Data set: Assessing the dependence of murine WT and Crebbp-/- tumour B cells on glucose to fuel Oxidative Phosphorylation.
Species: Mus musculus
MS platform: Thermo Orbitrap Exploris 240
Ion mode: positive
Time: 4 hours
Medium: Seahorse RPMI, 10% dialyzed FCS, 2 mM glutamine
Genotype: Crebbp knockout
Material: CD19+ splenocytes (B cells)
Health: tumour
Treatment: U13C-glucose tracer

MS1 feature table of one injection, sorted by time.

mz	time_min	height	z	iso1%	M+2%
175.133	15.10	6.2e4	-	-	-
645.811	15.13	1.0e5	-	-	-
896.288	15.13	7.9e4	-	-	-
106.972	15.15	3.4e5	-	-	-
633.851	15.15	3.0e5	-	-	-
812.305	15.15	1.9e5	-	-	-
621.857	15.15	1.3e5	-	-	-
217.105	15.15	8.8e4	-	-	-
88.979	15.15	7.1e4	-	-	-
740.786	15.15	5.7e4	-	-	-
863.817	15.15	5.4e4	-	-	-
358.919	15.16	7.5e5	-	-	-
758.821	15.16	6.3e5	1	15	-
442.901	15.16	5.0e5	-	-	-
747.830	15.16	3.1e5	-	-	-
274.902	15.16	1.9e5	-	-	-
166.975	15.16	1.8e5	-	-	-
234.907	15.16	1.7e5	-	-	-
718.835	15.16	1.4e5	-	-	-
234.930	15.16	1.2e5	-	-	-
675.341	15.16	1.1e5	-	-	-
644.340	15.16	9.9e4	-	-	-
168.940	15.16	9.1e4	-	-	-
613.340	15.16	8.7e4	-	-	-
812.806	15.16	8.5e4	-	-	-
729.794	15.16	8.1e4	-	-	-
250.949	15.16	7.5e4	-	-	-
89.071	15.16	6.3e4	-	-	-
579.866	15.16	6.0e4	-	-	-
614.795	15.16	5.7e4	-	-	-
592.805	15.18	5.5e5	-	-	-
685.830	15.18	5.2e5	1	12	-
853.795	15.18	4.9e5	1	30	-
696.821	15.18	4.5e5	-	-	-
643.839	15.18	3.9e5	-	-	-
780.803	15.18	3.3e5	1	26	-
705.839	15.18	3.1e5	-	-	-
831.813	15.18	2.5e5	2	50	-
420.867	15.18	2.3e5	-	-	-
873.804	15.18	2.2e5	-	-	-
770.314	15.18	2.1e5	2	52	-
590.857	15.18	2.1e5	-	-	-
707.812	15.18	2.1e5	-	-	-
665.821	15.18	1.8e5	-	-	-
728.323	15.18	1.8e5	2	49	-
802.786	15.18	1.7e5	-	-	-
256.059	15.18	1.7e5	-	-	-
686.331	15.18	1.6e5	-	-	-
79.648	15.18	1.3e5	-	-	-
72.759	15.18	1.1e5	-	-	-
528.856	15.18	8.6e4	-	-	-
550.838	15.18	8.4e4	-	-	-
709.786	15.18	8.2e4	-	-	-
102.974	15.18	8.0e4	-	-	-
633.350	15.18	8.0e4	-	-	-
667.794	15.18	7.4e4	-	-	-
317.916	15.18	6.9e4	-	-	-
591.359	15.18	6.7e4	-	-	-
866.758	15.18	6.5e4	-	-	-
209.973	15.18	6.4e4	-	-	-
319.895	15.18	5.5e4	-	-	-
778.831	15.19	1.1e6	1	15	8
822.795	15.19	1.1e6	1	10	6
698.794	15.19	1.0e6	1	10	-
194.118	15.19	9.5e5	-	-	-
212.936	15.19	7.3e5	-	-	-
769.812	15.19	7.0e5	1	15	-
212.033	15.19	6.7e5	1	9	-
314.903	15.19	6.3e5	-	-	-
842.804	15.19	5.7e5	1	23	-
862.813	15.19	5.5e5	-	-	-
760.794	15.19	5.1e5	1	14	-
118.086	15.19	4.7e5	-	-	-
658.775	15.19	4.5e5	-	-	-
398.885	15.19	3.5e5	-	-	-
612.838	15.19	3.4e5	-	-	-
720.776	15.19	3.4e5	-	-	-
749.803	15.19	2.5e5	-	-	-
895.786	15.19	2.4e5	-	-	-
791.794	15.19	2.1e5	-	-	-
581.838	15.19	2.0e5	-	-	-
559.856	15.19	1.8e5	-	-	-
833.786	15.19	1.8e5	-	-	-
764.739	15.19	1.8e5	-	-	-
70.317	15.19	1.7e5	-	-	-
623.830	15.19	1.7e5	-	-	-
759.323	15.19	1.5e5	2	59	-
875.777	15.19	1.4e5	-	-	-
781.305	15.19	1.4e5	-	-	-
826.740	15.19	1.4e5	-	-	-
186.957	15.19	1.0e5	-	-	-
655.331	15.19	9.5e4	-	-	-
252.025	15.19	9.4e4	-	-	-
886.767	15.19	9.2e4	-	-	-
855.767	15.19	8.7e4	-	-	-
603.821	15.19	8.7e4	-	-	-
497.856	15.19	8.2e4	-	-	-
706.341	15.19	7.5e4	-	-	-
334.865	15.19	7.4e4	-	-	-
206.943	15.19	7.4e4	-	-	-
748.332	15.19	7.3e4	-	-	-
75.201	15.19	7.3e4	-	-	-
85.221	15.19	6.7e4	-	-	-
874.305	15.19	6.3e4	-	-	-
79.725	15.19	6.2e4	-	-	-
316.921	15.19	5.8e4	-	-	-
834.287	15.19	5.7e4	-	-	-
636.793	15.21	8.1e5	1	7	-
727.821	15.21	6.1e5	1	15	-
811.803	15.21	5.5e5	-	-	-
674.839	15.21	5.2e5	1	18	-
601.848	15.21	2.9e5	-	-	-
864.786	15.21	2.8e5	1	22	-
663.848	15.21	2.5e5	-	-	-
789.822	15.21	2.5e5	-	-	-
634.821	15.21	1.8e5	-	-	-
885.297	15.21	1.7e5	-	-	-
801.314	15.21	1.7e5	-	-	-
843.305	15.21	1.6e5	2	82	-
854.297	15.21	1.6e5	2	94	-
539.847	15.21	1.5e5	-	-	-
698.769	15.21	1.5e5	-	-	-
717.332	15.21	1.4e5	-	-	-
742.758	15.21	1.3e5	-	-	-
226.993	15.21	1.1e5	-	-	-
739.314	15.21	9.3e4	-	-	-
864.815	15.21	8.9e4	-	-	-
77.206	15.21	8.7e4	-	-	-
82.090	15.21	7.6e4	-	-	-
865.287	15.21	7.0e4	2	88	-
561.829	15.21	6.9e4	-	-	-
292.876	15.21	6.7e4	-	-	-
708.314	15.21	6.6e4	-	-	-
823.296	15.21	6.4e4	2	161	-
656.803	15.21	6.2e4	-	-	-
234.910	15.22	3.9e5	-	-	-
782.776	15.22	3.8e5	-	-	-
168.941	15.22	2.4e5	-	-	-
804.758	15.22	2.2e5	-	-	-
844.776	15.22	1.7e5	-	-	-
718.803	15.22	1.6e5	-	-	-
634.852	15.22	1.5e5	-	-	-
122.058	15.22	1.2e5	-	-	-
697.322	15.22	9.4e4	-	-	-
687.803	15.22	9.1e4	-	-	-
292.921	15.22	7.4e4	-	-	-
813.776	15.22	7.3e4	-	-	-
526.894	15.22	7.2e4	-	-	-
751.776	15.22	6.6e4	-	-	-
625.789	15.22	5.7e4	-	-	-
234.867	15.22	5.7e4	-	-	-
168.949	15.24	5.3e5	-	-	-
717.833	15.24	2.8e5	-	-	-
354.896	15.24	1.9e5	-	-	-
128.959	15.24	1.5e5	-	-	-
168.954	15.24	7.6e4	-	-	-
709.935	15.24	6.9e4	-	-	-
254.933	15.24	6.6e4	-	-	-
136.087	15.24	6.1e4	-	-	-
128.951	15.25	5.6e5	-	-	-
173.078	15.25	6.2e4	-	-	-
316.188	15.27	7.1e4	-	-	-
101.079	15.30	3.7e5	-	-	-
212.088	15.30	9.9e4	-	-	-
194.085	15.32	2.8e5	-	-	-
194.118	15.33	1.0e6	-	-	-
582.273	15.33	1.9e5	1	27	-
192.138	15.33	8.0e4	-	-	-
175.133	15.35	5.5e4	-	-	-
212.088	15.36	1.1e5	-	-	-
226.994	15.38	2.0e5	-	-	-
861.781	15.39	9.7e4	-	-	-
850.790	15.39	8.9e4	-	-	-
766.808	15.39	8.2e4	-	-	-
777.800	15.39	7.9e4	-	-	-
735.808	15.39	7.7e4	-	-	-
808.799	15.39	7.6e4	-	-	-
819.790	15.39	5.7e4	-	-	-
693.817	15.39	5.7e4	-	-	-
724.817	15.39	5.6e4	-	-	-
830.781	15.39	5.5e4	-	-	-
788.790	15.39	5.4e4	-	-	-
144.927	15.41	1.1e6	-	-	-
816.786	15.41	1.2e5	-	-	-
754.786	15.41	9.4e4	-	-	-
838.768	15.41	5.9e4	-	-	-
194.118	15.43	1.1e6	-	-	-
104.071	15.43	6.4e5	-	-	-
212.098	15.43	3.8e5	-	-	-
462.821	15.43	2.1e5	-	-	-
440.838	15.43	1.6e5	-	-	-
732.804	15.43	1.6e5	-	-	-
648.822	15.43	1.5e5	-	-	-
502.839	15.43	1.5e5	-	-	-
670.804	15.43	1.4e5	-	-	-
564.840	15.43	1.3e5	-	-	-
586.821	15.43	1.2e5	-	-	-
524.821	15.43	1.1e5	-	-	-
480.857	15.43	9.6e4	-	-	-
692.786	15.43	9.5e4	-	-	-
502.813	15.43	9.1e4	-	-	-
568.785	15.43	7.8e4	-	-	-
608.803	15.43	7.7e4	-	-	-
630.786	15.43	7.6e4	-	-	-
546.804	15.43	7.6e4	-	-	-
710.822	15.43	6.4e4	-	-	-
714.769	15.43	5.7e4	-	-	-
290.884	15.44	8.6e5	-	-	-
118.086	15.44	6.0e5	1	7	-
356.856	15.44	4.6e5	-	-	-
334.874	15.44	2.9e5	-	-	-
396.849	15.44	2.9e5	-	-	-
418.857	15.44	1.8e5	-	-	-
542.857	15.44	1.4e5	-	-	-
224.912	15.44	8.2e4	-	-	-
312.892	15.44	8.0e4	-	-	-
292.882	15.44	6.4e4	-	-	-
184.920	15.46	7.3e5	-	-	-
478.794	15.46	1.5e5	-	-	-
664.796	15.46	1.2e5	-	-	-
580.813	15.46	1.0e5	-	-	-
396.875	15.46	1.0e5	-	-	-
686.778	15.46	9.9e4	-	-	-
748.778	15.46	9.5e4	-	-	-
602.795	15.46	6.9e4	-	-	-
832.761	15.46	6.8e4	-	-	-
624.777	15.46	6.6e4	-	-	-
848.733	15.46	6.5e4	-	-	-
708.760	15.46	6.0e4	-	-	-
770.760	15.46	5.5e4	-	-	-
306.858	15.47	5.5e5	-	-	-
372.830	15.47	2.7e5	-	-	-
412.823	15.47	1.8e5	-	-	-
558.831	15.47	1.3e5	-	-	-
456.812	15.47	1.1e5	-	-	-
434.830	15.47	1.1e5	-	-	-
702.752	15.47	8.2e4	-	-	-
518.813	15.47	8.2e4	-	-	-
268.902	15.47	7.8e4	-	-	-
496.831	15.47	7.4e4	-	-	-
618.769	15.47	7.2e4	-	-	-
764.752	15.47	7.1e4	-	-	-
412.848	15.47	6.6e4	-	-	-
540.795	15.47	5.4e4	-	-	-
266.866	15.49	9.4e5	-	-	-
350.848	15.49	2.4e5	-	-	-
428.797	15.49	1.4e5	-	-	-
574.805	15.49	1.3e5	-	-	-
696.744	15.49	1.2e5	-	-	-
596.787	15.49	1.1e5	-	-	-
494.768	15.49	1.1e5	-	-	-
680.770	15.49	9.3e4	-	-	-
328.866	15.49	8.5e4	-	-	-
308.856	15.49	8.0e4	-	-	-
780.726	15.49	7.8e4	-	-	-
718.726	15.49	7.8e4	-	-	-
534.787	15.49	6.6e4	-	-	-
200.894	15.50	6.8e5	-	-	-
388.804	15.50	1.9e5	-	-	-
268.864	15.50	1.5e5	-	-	-
428.822	15.50	1.1e5	-	-	-
202.892	15.50	1.0e5	-	-	-
450.804	15.50	1.0e5	-	-	-
324.830	15.50	9.7e4	-	-	-
444.770	15.50	8.9e4	-	-	-
734.699	15.50	8.9e4	-	-	-
512.805	15.50	8.2e4	-	-	-
510.742	15.50	8.0e4	-	-	-
634.743	15.50	6.7e4	-	-	-
472.786	15.50	6.6e4	-	-	-
284.876	15.50	6.0e4	-	-	-
322.832	15.52	4.0e5	-	-	-
366.822	15.52	2.3e5	-	-	-
404.778	15.52	1.6e5	-	-	-
612.761	15.52	1.3e5	-	-	-
528.779	15.52	9.1e4	-	-	-
488.761	15.52	7.8e4	-	-	-
796.700	15.52	7.3e4	-	-	-
550.761	15.52	6.0e4	-	-	-
526.716	15.52	5.8e4	-	-	-
282.840	15.54	9.0e5	-	-	-
284.838	15.54	1.8e5	-	-	-
628.735	15.54	1.4e5	-	-	-
590.779	15.54	1.3e5	-	-	-
466.778	15.54	1.2e5	-	-	-
712.718	15.54	1.1e5	-	-	-
344.840	15.54	8.7e4	-	-	-
812.674	15.54	6.8e4	-	-	-
650.717	15.54	6.1e4	-	-	-
728.692	15.55	1.1e5	1	38	64
277.095	15.55	1.1e5	-	-	-
828.648	15.55	7.7e4	-	-	-
750.673	15.55	7.4e4	-	-	-
566.735	15.55	7.1e4	-	-	-
332.162	15.55	6.8e4	-	-	-
504.735	15.55	6.6e4	-	-	-
460.745	15.55	5.9e4	-	-	-
444.796	15.57	1.3e5	-	-	-
80.954	15.57	8.5e4	-	-	-
260.858	15.57	5.7e4	-	-	-
194.118	15.58	1.1e6	-	-	-
216.868	15.58	6.9e5	-	-	-
382.796	15.58	2.4e5	-	-	-
232.040	15.58	1.0e5	-	-	-
384.794	15.58	7.7e4	-	-	-
340.804	15.58	7.7e4	-	-	-
193.161	15.58	6.9e4	-	-	-
96.928	15.60	5.1e5	-	-	-
251.054	15.60	3.8e5	-	-	-
338.806	15.60	3.0e5	-	-	-
606.753	15.60	1.7e5	-	-	-
180.872	15.60	6.7e4	-	-	-
288.007	15.60	6.5e4	-	-	-
138.919	15.60	6.0e4	-	-	-
690.735	15.60	5.8e4	-	-	-
298.814	15.61	8.4e5	1	3	30
252.049	15.61	2.8e5	-	-	-
243.981	15.61	2.8e5	-	-	-
218.866	15.61	1.7e5	-	-	-
460.770	15.61	1.7e5	-	-	-
622.727	15.61	1.7e5	-	-	-
360.814	15.61	1.4e5	-	-	-
376.788	15.61	1.4e5	-	-	-
660.683	15.61	1.3e5	1	24	48
316.786	15.61	1.2e5	-	-	-
276.832	15.61	1.2e5	-	-	-
544.753	15.61	1.1e5	-	-	-
476.744	15.61	1.0e5	-	-	-
560.727	15.61	1.0e5	-	-	-
234.840	15.61	9.2e4	-	-	-
356.778	15.61	9.0e4	-	-	-
766.647	15.61	8.7e4	-	-	-
624.725	15.61	8.0e4	-	-	-
414.744	15.61	7.9e4	-	-	-
582.709	15.61	6.9e4	-	-	-
760.640	15.61	6.8e4	-	-	-
436.726	15.61	6.3e4	-	-	-
608.751	15.61	6.3e4	-	-	-
638.701	15.61	6.3e4	-	-	-
682.665	15.61	6.0e4	1	49	-
462.768	15.61	5.9e4	-	-	-
522.771	15.61	5.9e4	-	-	-
598.683	15.61	5.7e4	-	-	-
421.174	15.63	4.2e5	1	21	8
314.788	15.63	3.5e5	-	-	-
102.055	15.63	3.0e5	-	-	-
232.842	15.63	3.0e5	-	-	-
354.780	15.63	2.1e5	-	-	-
398.770	15.63	2.0e5	-	-	-
644.709	15.63	1.7e5	-	-	-
420.752	15.63	1.1e5	-	-	-
400.768	15.63	8.4e4	-	-	-
498.726	15.63	7.8e4	-	-	-
646.707	15.63	7.4e4	-	-	-
198.923	15.64	1.6e5	-	-	-
744.666	15.64	1.2e5	-	-	-
782.622	15.64	7.4e4	-	-	-
370.754	15.64	7.3e4	-	-	-
746.664	15.64	7.3e4	1	43	-
844.621	15.66	7.8e4	-	-	-
706.709	15.66	5.8e4	-	-	-
482.752	15.69	1.2e5	-	-	-
252.047	15.69	1.1e5	-	-	-
666.691	15.69	7.0e4	-	-	-
196.878	15.74	5.5e4	-	-	-
194.085	15.75	5.5e5	-	-	-
316.815	15.75	7.2e4	-	-	-
428.797	15.75	5.4e4	-	-	-
422.780	15.77	5.3e4	-	-	-
212.088	15.79	2.0e5	-	-	-
194.877	15.79	7.2e4	-	-	-
238.891	15.79	6.4e4	-	-	-
144.927	15.80	7.1e5	-	-	-
558.831	15.80	6.6e4	-	-	-
234.869	15.82	1.4e5	-	-	-
300.841	15.82	1.2e5	-	-	-
312.026	15.82	7.3e4	-	-	-
258.852	15.82	5.9e4	-	-	-
194.085	15.83	6.6e5	-	-	-
102.055	15.83	3.0e5	-	-	-
212.089	15.83	2.4e5	-	-	-
194.118	15.85	1.1e6	-	-	-
250.892	15.85	5.8e5	-	-	-
184.920	15.85	3.6e5	-	-	-
290.884	15.85	3.3e5	-	-	-
234.918	15.85	3.0e5	-	-	-
306.858	15.85	2.6e5	-	-	-
274.910	15.85	1.7e5	-	-	-
168.946	15.85	1.6e5	-	-	-
356.856	15.85	1.6e5	-	-	-
372.830	15.85	1.3e5	-	-	-
350.848	15.85	1.3e5	-	-	-
334.874	15.85	8.9e4	-	-	-
412.823	15.85	8.2e4	-	-	-
222.917	15.85	5.5e4	-	-	-
284.867	15.87	1.4e5	-	-	-
180.904	15.87	1.0e5	-	-	-
196.878	15.87	7.1e4	-	-	-
340.834	15.88	6.7e4	-	-	-
144.927	15.90	6.1e5	-	-	-
